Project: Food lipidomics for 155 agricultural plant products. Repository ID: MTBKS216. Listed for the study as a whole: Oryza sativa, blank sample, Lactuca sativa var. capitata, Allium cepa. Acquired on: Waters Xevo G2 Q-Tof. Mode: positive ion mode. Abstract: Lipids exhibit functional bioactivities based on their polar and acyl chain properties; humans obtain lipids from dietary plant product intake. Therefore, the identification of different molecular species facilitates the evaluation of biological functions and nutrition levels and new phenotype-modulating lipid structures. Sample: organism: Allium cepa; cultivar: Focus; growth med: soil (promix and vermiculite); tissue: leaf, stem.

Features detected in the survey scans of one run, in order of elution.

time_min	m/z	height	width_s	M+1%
2.17	1155.5990	9.3e2	3	171
2.17	384.3077	7.0e2	6	-
2.17	838.5310	6.5e2	4	-
2.17	630.2639	4.1e2	3	-
2.17	787.5181	3.9e2	5	-
2.17	714.5076	3.3e2	5	-
2.18	712.4690	1.3e3	4	34
2.18	840.5488	6.4e2	9	-
2.18	118.0892	3.8e2	3	-
2.18	149.9384	3.6e2	5	-
2.19	674.4432	6.6e2	2	-
2.19	171.1523	5.1e2	3	-
2.20	179.0760	1.2e3	4	-
2.20	838.5433	5.6e2	3	57
2.20	717.4206	4.8e2	3	-
2.20	581.4053	4.6e2	9	-
2.20	633.4150	4.5e2	7	-
2.20	675.4318	3.6e2	4	-
2.21	704.4836	1.1e3	6	-
2.21	161.0619	6.2e2	4	-
2.21	581.3841	5.1e2	6	-
2.21	603.4350	2.9e2	10	-
2.21	634.4091	1.1e3	3	-
2.21	147.9349	6.3e2	7	-
2.21	675.4727	5.6e2	7	-
2.21	705.5047	5.3e2	3	-
2.21	1155.9546	4.1e2	3	-
2.22	337.2774	1.4e3	7	-
2.22	300.2762	6.5e2	4	-
2.22	129.1040	4.1e2	4	-
2.22	635.4223	4.1e2	5	-
2.23	190.9607	5.3e2	17	-
2.23	675.4623	3.7e2	5	-
2.23	241.2028	2.9e2	2	-
2.24	616.4104	9.0e2	7	-
2.24	255.2338	3.4e2	5	-
2.26	372.3104	1.1e3	3	-
2.26	185.1163	8.8e2	4	-
2.26	663.4383	7.6e2	5	-
2.26	639.4038	4.3e2	8	-
2.26	674.4101	3.1e2	3	-
2.27	332.2819	8.7e2	4	-
2.27	650.4351	4.1e2	6	-
2.29	259.1983	1.2e3	5	-
2.29	589.2492	3.5e2	5	-
2.29	568.3619	3.1e2	5	-
2.29	305.2459	2.7e2	10	-
2.32	727.4755	1.2e3	4	-
2.32	646.4541	7.4e2	9	-
2.32	591.2617	4.8e2	2	-
2.33	801.5017	7.4e2	6	-
2.33	149.0204	5.6e2	2	-
2.33	171.1484	5.6e2	3	-
2.33	647.4680	5.2e2	5	-
2.34	271.2739	6.9e2	7	-
2.34	581.3941	5.7e2	5	-
2.34	1132.6619	3.6e2	6	-
2.34	629.4599	3.2e2	3	-
2.35	722.4544	6.9e2	3	-
2.35	984.5878	3.1e2	5	-
2.36	738.4722	8.5e2	5	-
2.37	567.3930	1.5e3	8	-
2.37	826.5227	8.5e2	9	-
2.39	661.4241	1.2e3	7	-
2.39	580.3920	7.6e2	6	-
2.39	620.4355	4.8e2	8	-
2.39	624.4040	3.6e2	10	-
2.39	714.5127	3.2e2	18	-
2.39	986.6068	2.6e2	4	-
2.41	181.1207	7.5e2	5	-
2.41	391.2889	4.1e2	10	-
2.41	676.4616	3.4e2	10	-
2.41	171.1531	2.8e2	8	-
2.42	826.5544	3.0e2	8	-
2.44	710.4477	1.1e3	4	-
2.44	161.0999	4.1e2	4	-
2.44	354.3339	3.8e2	4	-
2.46	853.5002	1.2e3	5	-
2.48	282.2794	1.4e3	5	-
2.48	313.2705	9.7e2	9	-
2.48	149.0232	5.5e2	10	-
2.50	600.3406	6.6e2	13	-
2.50	175.1478	3.2e2	6	-
2.51	604.4445	8.8e2	12	-
2.51	619.4386	7.6e2	14	-
2.53	679.4798	1.4e3	9	-
2.53	679.4575	5.0e2	13	-
2.53	814.5340	3.7e2	10	-
2.53	283.2687	3.2e2	8	-
2.55	167.1066	1.2e3	7	-
2.55	271.2807	9.1e2	11	-
2.55	659.4608	6.2e2	12	-
2.55	586.4283	5.8e2	12	-
2.55	645.4090	4.0e2	17	-
2.55	675.4753	3.8e2	8	-
2.55	602.3384	3.6e2	4	-
2.55	714.1312	3.1e2	8	-
2.55	283.2019	2.8e2	13	-
2.57	581.3992	9.0e2	11	49
2.57	582.4144	7.0e2	6	-
2.57	719.4725	3.8e2	7	-
2.57	802.5257	2.9e2	8	-
2.57	639.3918	2.6e2	7	-
2.58	825.5587	1.0e3	9	-
2.58	170.1286	5.6e2	32	-
2.58	784.4928	4.0e2	5	-
2.60	149.9347	5.3e2	5	-
2.60	144.9847	3.1e2	8	-
2.62	616.4117	1.1e3	4	-
2.62	271.2761	4.3e2	9	-
2.62	391.2746	3.4e2	8	-
2.62	568.4238	3.3e2	14	-
2.62	660.4763	3.2e2	6	-
2.62	285.2143	3.0e2	8	-
2.65	188.9574	7.8e2	24	-
2.68	301.2144	7.3e2	5	-
2.68	171.1487	4.1e2	12	-
2.68	1077.8977	3.2e2	9	-
2.69	175.1510	1.1e3	4	-
2.69	970.6084	7.7e2	7	-
2.69	734.4610	7.6e2	4	-
2.69	1072.8857	5.5e2	5	-
2.69	1072.9273	4.5e2	4	-
2.69	971.6326	4.1e2	5	-
2.69	510.3678	3.5e2	5	-
2.69	365.2413	3.0e2	5	-
2.71	968.5974	9.1e2	4	59
2.71	1077.5680	4.9e2	13	-
2.71	118.0872	4.6e2	15	-
2.71	379.2653	3.6e2	6	-
2.71	367.2572	3.6e2	5	-
2.72	773.5151	5.4e2	8	-
2.72	829.5203	5.1e2	3	-
2.72	827.4801	4.9e2	6	-
2.74	221.1512	9.5e2	14	-
2.76	181.1252	7.1e2	6	-
2.76	815.5437	3.9e2	5	-
2.76	843.5592	3.7e2	6	-
2.78	827.5573	5.0e2	10	-
2.80	784.4743	1.2e3	6	-
2.80	826.5392	9.8e2	8	-
2.80	604.4507	6.8e2	9	-
2.80	813.5398	5.5e2	5	-
2.80	741.4785	4.5e2	9	-
2.80	1077.2375	2.9e2	6	-
2.82	826.5605	1.3e3	13	36
2.82	830.5532	4.9e2	10	-
2.84	601.3451	8.4e2	6	-
2.84	175.1487	8.2e2	6	-
2.84	1071.5608	5.6e2	6	-
2.84	714.5099	4.4e2	12	-
2.86	788.5123	1.2e3	8	-
2.86	567.4175	1.2e3	4	-
2.86	491.3486	1.1e3	7	27
2.86	602.3419	5.7e2	9	-
2.86	566.3804	5.3e2	9	-
2.86	1072.9035	5.2e2	5	-
2.86	659.4703	4.0e2	8	-
2.86	393.2651	3.4e2	8	-
2.86	521.3644	2.7e2	10	-
2.89	221.1555	1.0e3	11	-
2.89	181.1224	9.4e2	10	-
2.89	190.9579	5.5e2	14	-
2.89	328.3136	5.1e2	6	-
2.89	600.3367	4.3e2	6	-
2.89	586.4343	4.0e2	9	-
2.89	509.3699	3.7e2	5	-
2.90	814.5508	6.4e2	9	-
2.91	812.5277	1.4e3	9	-
2.91	1599.8509	5.6e2	5	-
2.91	1073.8911	4.8e2	8	-
2.93	970.5888	8.3e2	8	-
2.93	566.3893	5.5e2	7	-
2.93	520.3458	5.3e2	11	-
2.93	1102.8813	3.7e2	5	-
2.93	842.5350	3.0e2	6	-
2.93	1101.8763	2.8e2	4	-
2.94	829.5086	1.5e3	8	-
2.94	823.5395	8.5e2	4	-
2.94	818.5596	7.8e2	5	-
2.94	170.1241	6.7e2	5	-
2.94	359.3160	2.9e2	6	-
2.94	820.5303	2.8e2	12	-
2.95	829.4941	1.1e3	6	-
2.95	755.5151	6.7e2	4	-
2.95	796.5462	5.8e2	9	-
2.95	848.5642	4.5e2	5	-
2.95	847.5657	4.0e2	3	-
2.95	828.4961	3.4e2	5	-
2.95	831.5204	3.1e2	4	-
2.95	503.4197	3.0e2	4	-
2.95	850.5879	2.6e2	5	-
2.96	609.4499	1.4e3	5	-
2.96	664.4515	8.9e2	2	-
2.96	628.4567	8.4e2	6	-
2.96	775.5363	4.9e2	6	-
2.96	818.5240	3.7e2	6	-
2.97	794.5356	8.2e2	13	-
2.97	830.5266	3.5e2	4	-
2.98	816.5306	3.5e2	3	-
